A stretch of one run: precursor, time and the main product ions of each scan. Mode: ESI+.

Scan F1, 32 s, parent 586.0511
125.992   5, 168.003   5, 227.995   5, 274.930   10, 391.976   5, 393.930   6, 393.971   17, 413.971   8, 456.002   6, 476.000   9, 476.994   5, 494.001   8, 496.007   5, 558.016   100, 559.021   18, 586.046   39

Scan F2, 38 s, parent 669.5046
477.980   7, 540.002   19, 558.037   4, 602.014   21, 622.029   100, 623.026   18, 659.978   4

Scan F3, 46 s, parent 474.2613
123.042   5, 147.047   6, 155.077   13, 165.056   17, 222.112   100, 223.116   15, 235.103   6, 236.128   7, 254.158   6, 339.225   7, 474.260   25

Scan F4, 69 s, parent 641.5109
287.944   6, 317.036   8, 416.963   5, 455.990   6, 518.003   7, 539.996   7, 582.020   15, 585.130   7, 599.960   7, 602.023   100, 603.022   11, 617.968   7, 619.972   5, 622.026   14, 639.987   6

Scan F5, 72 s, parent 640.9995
309.980   6, 360.268   5, 456.005   7, 460.936   5, 479.997   6, 540.004   6, 562.030   6, 575.655   6, 582.015   21, 602.022   100, 603.034   19, 619.967   6, 620.958   5, 622.027   7

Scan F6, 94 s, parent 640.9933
188.003   6, 206.974   6, 339.222   5, 371.971   4, 393.972   4, 400.928   4, 455.987   8, 458.162   5, 477.993   4, 518.010   14, 538.010   6, 540.009   6, 541.996   4, 543.007   5, 562.019   5, 582.003   7, 601.958   8, 602.024   100, 603.027   19, 604.040   5, 619.968   8, 637.973   6

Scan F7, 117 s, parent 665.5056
110.069   15, 200.103   11, 382.203   7, 517.995   5, 540.008   8, 558.016   8, 602.030   12, 603.015   6, 622.032   100, 623.027   6, 627.287   6

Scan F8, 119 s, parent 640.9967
123.050   5, 321.209   5, 339.217   4, 455.988   7, 517.996   14, 538.017   8, 540.014   4, 562.006   7, 582.015   13, 602.022   100, 602.972   7, 603.019   17, 617.965   5, 619.958   5, 639.329   4

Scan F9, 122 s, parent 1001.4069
91.057   6, 101.071   8, 119.050   10, 120.049   5, 133.062   13, 136.077   100, 219.131   5, 223.106   8, 227.064   5, 228.073   5, 243.150   4, 244.089   8, 251.107   4, 292.131   6, 299.140   6, 325.190   6, 622.041   6, 913.247   4, 923.398   4, 960.103   4, 996.010   6, 1001.402   27

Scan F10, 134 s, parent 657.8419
110.072   61, 127.087   23, 129.102   32, 155.082   20, 157.098   14, 201.121   9, 213.088   25, 225.161   12, 252.133   10, 263.073   9, 263.138   100, 264.143   15, 280.141   10, 310.142   34, 312.154   10, 350.147   12, 381.220   11, 382.190   15, 395.167   9, 464.220   18, 601.363   9, 629.344   12

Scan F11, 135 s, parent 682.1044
110.072   62, 126.055   12, 127.086   21, 155.081   100, 213.090   15, 225.101   10, 226.153   14, 252.134   10, 254.145   36, 263.139   92, 310.141   47, 350.144   18, 367.161   12, 395.171   12, 409.207   13, 415.204   12, 421.188   16, 464.220   21, 493.229   14, 563.267   10, 622.024   21, 629.325   13

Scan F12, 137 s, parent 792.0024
110.072   47, 155.081   10, 213.088   9, 263.139   100, 264.141   15, 283.139   7, 310.140   18, 311.135   14, 350.147   8, 400.200   7, 415.208   7, 421.187   7, 421.699   9, 443.205   9, 464.215   12, 492.228   7, 527.741   15, 528.244   10, 577.278   15, 577.782   11, 655.281   7, 792.011   9

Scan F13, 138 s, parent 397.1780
115.959   21, 118.068   18, 131.073   8, 133.970   17, 144.077   6, 146.095   6, 147.048   6, 151.988   6, 162.086   6, 164.071   22, 190.086   100, 191.092   12, 201.029   7, 217.087   9, 228.910   7, 247.929   8, 269.082   9, 337.201   6, 339.220   20, 351.171   99, 352.182   7, 373.964   10

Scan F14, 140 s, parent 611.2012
135.045   4, 153.017   21, 171.029   3, 177.053   11, 178.063   3, 179.040   5, 195.028   5, 219.035   3, 245.046   4, 263.058   3, 281.055   3, 303.086   100, 304.095   7

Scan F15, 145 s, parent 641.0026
268.983   5, 288.925   4, 310.947   4, 332.928   7, 351.962   5, 371.974   6, 435.975   7, 518.002   5, 522.009   5, 540.019   7, 581.986   7, 582.018   12, 583.009   5, 601.937   6, 602.025   100, 603.025   19, 604.025   5, 619.972   7, 637.990   5, 641.006   7

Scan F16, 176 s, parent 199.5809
82.065   13, 84.067   12, 113.106   35, 126.952   13, 135.947   20, 139.054   69, 159.026   39, 165.072   43, 166.078   45, 167.084   13, 171.024   15, 177.060   23, 178.063   23, 179.068   16, 182.014   23, 183.027   100, 184.021   28, 187.027   13, 193.087   14, 194.059   12, 196.077   20, 198.034   18

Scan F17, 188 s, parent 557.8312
133.084   100, 177.111   85, 291.124   54, 365.169   52, 368.215   53

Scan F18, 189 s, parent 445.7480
98.099   4, 145.098   4, 158.999   2, 185.045   4, 309.119   3, 398.341   100, 399.343   43, 400.347   10, 430.331   5, 445.748   57

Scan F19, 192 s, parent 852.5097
850.495   26, 852.509   100

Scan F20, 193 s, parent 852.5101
850.495   5, 852.510   100

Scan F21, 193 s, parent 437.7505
85.027   14, 98.096   44, 138.033   13, 139.008   20, 143.084   13, 183.063   17, 259.066   13, 259.976   14, 339.217   46, 398.344   100, 399.344   34, 411.839   17, 437.750   41

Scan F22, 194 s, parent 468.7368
102.068   6, 157.021   7, 161.014   7, 179.020   6, 201.008   15, 203.029   10, 219.013   9, 237.031   14, 251.033   5, 299.128   7, 299.674   9, 300.181   5, 321.815   5, 329.054   7, 339.224   5, 380.320   5, 398.343   100, 399.341   24, 400.356   7, 401.346   6, 450.099   6

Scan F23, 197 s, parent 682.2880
145.029   2, 147.043   8, 175.038   4, 177.054   4, 179.070   11, 207.065   31, 208.068   3, 221.080   100, 222.083   12, 403.133   2, 623.212   6, 682.286   4

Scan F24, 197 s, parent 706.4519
89.061   1, 169.132   1, 255.118   1, 334.935   1, 336.175   1, 428.107   1, 602.013   1, 622.020   1, 644.010   1, 704.431   2, 706.448   100

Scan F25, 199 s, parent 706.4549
127.038   1, 231.032   1, 251.095   1, 286.116   1, 337.194   1, 457.181   1, 602.008   2, 644.020   1, 704.277   1, 704.331   1, 704.434   17, 706.447   100

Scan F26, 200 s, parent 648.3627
89.059   3, 133.085   13, 144.075   4, 166.089   1, 177.110   11, 199.090   1, 221.135   4, 243.124   2, 254.145   2, 265.158   2, 283.177   2, 287.149   3, 321.209   2, 375.198   2, 463.245   2, 481.258   2, 482.251   1, 523.273   3, 525.290   1, 645.344   4, 645.852   5, 648.358   100

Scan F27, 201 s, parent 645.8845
89.061   26, 115.072   8, 117.090   11, 131.071   14, 133.085   100, 134.088   8, 144.074   11, 166.088   13, 177.110   66, 188.102   15, 210.111   9, 221.134   26, 239.143   12, 243.119   12, 283.169   17, 287.145   11, 331.177   12, 463.247   9, 551.313   9, 569.309   12, 611.318   9, 644.008   25

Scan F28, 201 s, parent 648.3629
131.068   3, 133.085   27, 134.087   3, 144.077   4, 166.091   5, 177.109   14, 179.120   2, 196.088   4, 216.119   3, 221.136   7, 305.151   2, 339.222   2, 409.164   2, 419.226   2, 437.224   3, 507.281   3, 614.340   2, 645.345   7, 645.862   4, 646.347   6, 646.853   3, 648.360   100

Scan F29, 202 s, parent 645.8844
89.060   23, 102.071   8, 133.084   100, 177.112   60, 221.138   16, 261.081   9, 283.167   13, 331.162   15, 339.224   8, 341.244   8, 353.219   10, 419.172   8, 437.225   10, 447.064   8, 644.008   49

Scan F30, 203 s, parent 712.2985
147.047   5, 175.041   3, 179.067   7, 180.070   2, 207.064   22, 208.069   6, 251.040   3, 251.090   100, 252.095   19, 403.136   2, 653.214   4, 712.301   4

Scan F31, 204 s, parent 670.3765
89.057   3, 133.085   15, 134.086   1, 144.077   3, 159.099   1, 177.110   12, 221.133   5, 240.111   1, 283.167   2, 287.149   1, 331.176   1, 401.131   1, 435.223   2, 567.293   1, 602.014   4, 611.330   2, 622.036   2, 640.361   2, 657.358   2, 667.363   3, 667.873   3, 670.370   100

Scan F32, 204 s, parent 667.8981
89.059   10, 131.069   9, 133.087   100, 144.077   18, 166.092   8, 175.096   7, 177.110   53, 188.103   21, 210.120   6, 221.136   28, 232.132   7, 283.180   7, 309.198   8, 331.171   6, 508.208   8, 558.018   8, 567.235   6, 602.008   15, 611.319   6, 613.331   8, 622.022   52, 640.367   6

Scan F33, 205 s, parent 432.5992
89.060   6, 107.085   2, 110.061   3, 111.065   2, 128.069   28, 140.108   3, 141.111   2, 156.097   3, 161.132   8, 162.137   4, 168.933   2, 177.106   3, 255.210   5, 273.220   3, 412.311   2, 430.275   5, 430.330   100

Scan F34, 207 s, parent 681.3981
87.047   8, 89.059   35, 115.080   5, 124.079   12, 131.052   5, 131.069   9, 133.085   100, 134.086   10, 144.079   6, 166.088   6, 177.111   89, 178.117   7, 188.102   5, 221.074   7, 221.136   28, 239.149   5, 283.168   7, 287.142   6, 463.252   5, 523.278   6, 613.337   5, 657.371   5

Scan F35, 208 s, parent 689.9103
89.058   13, 133.085   98, 144.075   27, 166.088   14, 177.110   100, 188.103   16, 199.091   12, 221.138   50, 309.190   13, 331.174   18, 475.989   15, 477.986   16, 520.005   29, 523.271   12, 539.997   42, 582.008   19, 602.016   62, 611.328   16, 622.028   54, 623.021   13, 649.987   18, 650.976   13

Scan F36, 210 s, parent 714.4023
113.061   3, 117.090   2, 133.085   15, 144.079   5, 166.090   3, 173.127   2, 177.111   15, 178.117   2, 221.138   5, 251.091   4, 265.157   3, 283.177   3, 287.148   4, 309.190   2, 375.194   2, 622.029   4, 655.345   2, 684.381   2, 711.392   4, 711.890   3, 712.397   4, 714.396   100

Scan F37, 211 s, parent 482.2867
87.041   9, 89.060   41, 113.053   9, 131.069   10, 133.085   100, 134.088   18, 177.112   62, 195.016   8, 205.013   8, 221.140   24, 233.069   8, 251.079   23, 277.094   26, 305.161   11, 321.122   9, 349.183   18, 375.193   14, 393.211   28, 435.218   12, 437.237   27, 438.238   9, 479.246   11

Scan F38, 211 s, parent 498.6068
133.085   73, 134.091   15, 144.077   26, 163.029   28, 177.111   39, 188.101   32, 189.042   25, 196.084   27, 207.053   29, 218.102   32, 221.137   41, 233.067   43, 251.079   63, 252.083   18, 262.123   16, 277.094   81, 287.149   17, 321.118   23, 481.255   17, 496.598   71, 496.934   84, 498.606   100

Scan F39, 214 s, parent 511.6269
89.058   22, 133.085   100, 144.077   42, 166.088   30, 174.071   23, 177.112   96, 188.102   38, 196.087   32, 199.093   19, 207.054   48, 218.098   25, 221.138   44, 233.069   26, 240.113   24, 243.114   21, 251.081   62, 277.095   45, 284.139   19, 321.123   23, 331.169   20

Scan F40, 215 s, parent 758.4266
89.062   7, 133.082   9, 134.091   4, 144.079   6, 166.091   3, 177.115   8, 178.115   2, 188.105   4, 210.118   2, 221.140   6, 223.121   2, 232.124   3, 284.139   2, 540.007   2, 567.303   2, 639.360   2, 719.919   2, 745.419   2, 755.926   4, 756.417   4, 756.922   4, 758.426   100

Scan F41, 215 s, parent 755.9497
89.058   12, 133.086   98, 134.092   35, 144.077   56, 166.090   64, 177.112   100, 178.117   13, 188.102   24, 199.094   13, 221.137   58, 233.065   12, 243.114   13, 254.148   11, 265.164   17, 268.172   15, 309.187   16, 595.331   11, 658.377   17, 701.384   12, 711.919   13, 743.422   13, 745.407   11

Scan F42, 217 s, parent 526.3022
89.060   22, 133.085   74, 144.077   45, 166.087   31, 174.073   24, 177.113   100, 188.105   56, 196.085   29, 207.054   32, 210.117   23, 218.103   19, 221.139   27, 232.129   22, 233.070   27, 240.113   28, 251.078   36, 262.125   20, 277.094   35, 283.174   19, 284.139   24, 435.215   19, 481.263   20

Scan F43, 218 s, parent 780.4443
89.062   10, 131.069   9, 133.062   7, 133.085   70, 142.939   8, 144.080   7, 166.083   6, 175.094   10, 177.114   41, 187.107   8, 210.118   7, 219.123   6, 221.137   16, 265.163   7, 447.112   7, 463.250   9, 509.969   7, 602.000   6, 622.007   7, 739.975   6, 777.920   7, 780.441   100

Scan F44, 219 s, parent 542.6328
89.060   9, 133.084   29, 144.077   15, 166.090   19, 177.111   26, 182.059   5, 188.103   10, 196.085   5, 207.055   6, 218.099   4, 221.137   8, 232.129   5, 233.069   9, 251.079   8, 277.095   6, 321.117   5, 479.242   5, 540.626   36, 540.960   33, 542.630   100

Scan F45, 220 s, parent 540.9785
89.059   42, 133.084   99, 138.032   17, 144.076   40, 166.089   36, 174.072   24, 175.097   15, 177.112   100, 188.101   60, 196.085   36, 204.072   19, 207.054   24, 210.115   29, 218.095   26, 221.138   38, 233.070   28, 251.081   34, 277.094   23, 375.200   15

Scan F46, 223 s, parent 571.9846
89.057   5, 131.068   4, 133.086   26, 138.033   4, 144.078   14, 166.091   10, 177.112   30, 188.103   10, 199.096   6, 207.055   6, 210.115   7, 221.140   7, 232.129   5, 251.077   8, 277.095   5, 279.075   5, 569.978   27, 570.312   26, 571.983   100

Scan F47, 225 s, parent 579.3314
89.059   23, 133.085   100, 134.088   9, 144.078   30, 166.090   17, 174.073   10, 177.113   62, 178.115   9, 182.058   9, 199.094   9, 210.119   14, 221.139   31, 239.150   8, 251.079   8, 261.126   9, 265.163   10, 271.057   11, 287.146   8, 303.145   10, 437.235   14, 481.260   10, 569.315   10

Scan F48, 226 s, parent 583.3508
87.046   10, 89.060   21, 131.069   8, 133.085   100, 144.076   27, 166.089   9, 174.076   9, 175.095   12, 177.111   76, 178.114   9, 188.101   14, 204.071   9, 210.112   16, 221.137   22, 233.077   8, 283.177   10, 309.190   10, 347.176   8, 393.204   13, 435.222   8, 437.239   9, 558.015   35

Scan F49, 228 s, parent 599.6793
89.058   24, 124.080   10, 133.085   100, 144.078   38, 147.036   12, 160.046   14, 166.092   19, 177.112   66, 188.103   29, 204.071   13, 210.117   12, 211.117   13, 221.137   34, 233.069   14, 251.082   15, 276.156   10, 283.174   10, 287.144   9, 435.217   9, 479.248   17, 525.290   11, 569.313   15

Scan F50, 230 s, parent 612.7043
89.058   17, 111.074   11, 115.074   16, 124.080   14, 131.068   10, 133.085   100, 138.030   13, 144.075   19, 166.093   15, 177.113   88, 180.106   9, 188.105   26, 210.118   15, 221.141   23, 239.153   12, 251.081   10, 283.177   21, 309.191   14, 331.175   11, 393.210   10, 437.234   12, 481.272   10

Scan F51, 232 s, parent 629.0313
89.058   28, 133.087   100, 144.077   18, 166.088   15, 174.073   11, 177.113   40, 178.117   19, 188.105   21, 199.092   8, 210.114   14, 218.100   10, 221.140   19, 240.111   11, 243.120   9, 276.155   12, 304.152   8, 331.169   11, 349.187   10, 481.262   12, 525.293   9, 613.330   11, 622.039   11

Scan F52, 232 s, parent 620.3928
125.992   4, 269.938   4, 289.944   7, 290.927   4, 291.940   4, 329.959   3, 331.955   11, 333.950   4, 351.961   8, 353.955   4, 373.965   4, 393.970   20, 413.976   12, 415.974   15, 455.987   19, 457.983   6, 475.994   22, 477.990   37, 478.984   4, 540.006   100, 541.009   11, 558.018   32

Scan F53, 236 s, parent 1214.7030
121.026   5, 126.056   13, 129.103   5, 138.054   5, 144.065   10, 161.092   5, 167.034   13, 168.066   5, 179.036   5, 186.076   23, 189.087   9, 197.043   13, 204.087   27, 217.081   15, 256.079   7, 274.092   100, 275.096   16, 288.119   7, 292.102   28, 366.145   6, 495.182   5, 532.185   4

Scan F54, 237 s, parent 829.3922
120.079   9, 137.027   4, 137.068   3, 146.061   4, 213.087   3, 222.160   3, 228.095   3, 250.156   100, 251.160   10, 252.162   4, 265.130   3, 282.107   3, 310.166   4, 310.191   6, 311.192   3, 338.184   10, 356.197   13, 357.202   4, 474.203   4, 622.033   3, 724.352   5, 829.396   17

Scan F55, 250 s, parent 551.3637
134.099   4, 166.089   4, 167.115   3, 188.072   3, 211.089   4, 213.142   3, 272.155   4, 299.177   14, 300.182   23, 301.192   58, 302.195   11, 337.192   3, 339.094   3, 425.271   5, 426.275   100, 427.273   30, 428.285   3, 458.070   3, 549.293   3, 549.325   4, 549.365   3, 551.363   28

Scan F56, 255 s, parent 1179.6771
187.145   22, 189.166   17, 201.164   35, 204.087   19, 249.153   17, 259.167   22, 391.298   66, 409.310   40, 419.290   32, 435.295   33, 436.286   17, 437.303   97, 438.304   35, 451.283   17, 453.302   58, 454.303   21, 455.316   100, 456.318   30, 465.307   27, 471.311   29, 481.292   45, 499.306   19

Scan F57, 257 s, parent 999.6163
173.133   31, 175.148   33, 187.148   66, 189.163   39, 191.144   21, 191.180   19, 201.165   71, 203.178   42, 235.132   93, 391.299   52, 393.313   20, 409.307   31, 419.289   32, 435.286   25, 437.302   100, 438.308   50, 439.310   24, 453.298   42, 455.318   60, 471.311   19, 481.293   54, 482.296   17

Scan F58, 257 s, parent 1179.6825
187.147   23, 199.151   19, 201.163   32, 203.181   20, 233.156   23, 235.133   17, 247.167   18, 249.148   26, 391.299   48, 409.308   46, 419.296   27, 435.286   36, 437.306   98, 438.305   34, 451.286   19, 453.297   69, 455.314   100, 456.319   36, 471.309   25, 481.300   47, 482.307   16, 499.314   17

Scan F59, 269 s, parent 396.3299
105.071   2, 135.954   2, 137.091   2, 159.966   2, 161.091   2, 166.093   2, 166.152   3, 175.028   2, 291.135   2, 319.200   3, 321.213   2, 337.205   3, 339.222   2, 394.321   2, 396.326   100

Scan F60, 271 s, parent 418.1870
93.069   3, 95.085   3, 119.048   10, 120.053   3, 130.065   25, 131.068   4, 181.044   3, 230.123   3, 243.086   4, 244.096   100, 245.099   20, 246.113   4, 267.112   2, 274.101   5, 287.113   3, 288.128   5, 289.128   65, 290.131   5, 337.205   3

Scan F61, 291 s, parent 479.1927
189.083   13, 203.097   7, 217.100   14, 230.108   9, 256.123   14, 257.137   6, 258.141   100, 270.141   36, 271.143   5, 272.155   41, 282.139   8, 284.155   4, 286.071   4, 300.150   59, 314.167   12, 344.177   5, 376.153   8, 378.132   10, 402.175   5, 404.201   23, 422.154   15, 446.150   9

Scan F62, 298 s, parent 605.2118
95.089   4, 111.083   3, 137.022   3, 150.093   3, 178.088   3, 182.076   3, 193.095   3, 250.180   4, 261.110   3, 315.048   20, 329.040   4, 335.176   3, 339.216   8, 375.097   3, 377.226   4, 406.101   5, 479.131   5, 480.042   3, 480.127   100, 481.131   38, 601.280   3, 605.212   10

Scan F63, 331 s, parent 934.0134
84.046   4, 120.081   5, 129.101   18, 136.080   7, 159.089   4, 187.075   4, 187.107   100, 187.148   5, 188.111   15, 197.146   4, 209.091   14, 298.139   9, 316.152   5, 428.247   6, 479.179   5, 499.288   6, 550.262   4, 564.230   5, 612.360   4, 683.412   7, 721.367   4, 780.935   4

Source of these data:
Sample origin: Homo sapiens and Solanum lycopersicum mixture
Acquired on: maXis
Preparation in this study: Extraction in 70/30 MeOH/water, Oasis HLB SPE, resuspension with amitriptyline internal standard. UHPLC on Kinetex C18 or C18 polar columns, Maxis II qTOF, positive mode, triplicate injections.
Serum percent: 75
Material: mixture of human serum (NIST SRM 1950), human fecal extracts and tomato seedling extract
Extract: 70/30 methanol/water, SPE Oasis HLB
Title: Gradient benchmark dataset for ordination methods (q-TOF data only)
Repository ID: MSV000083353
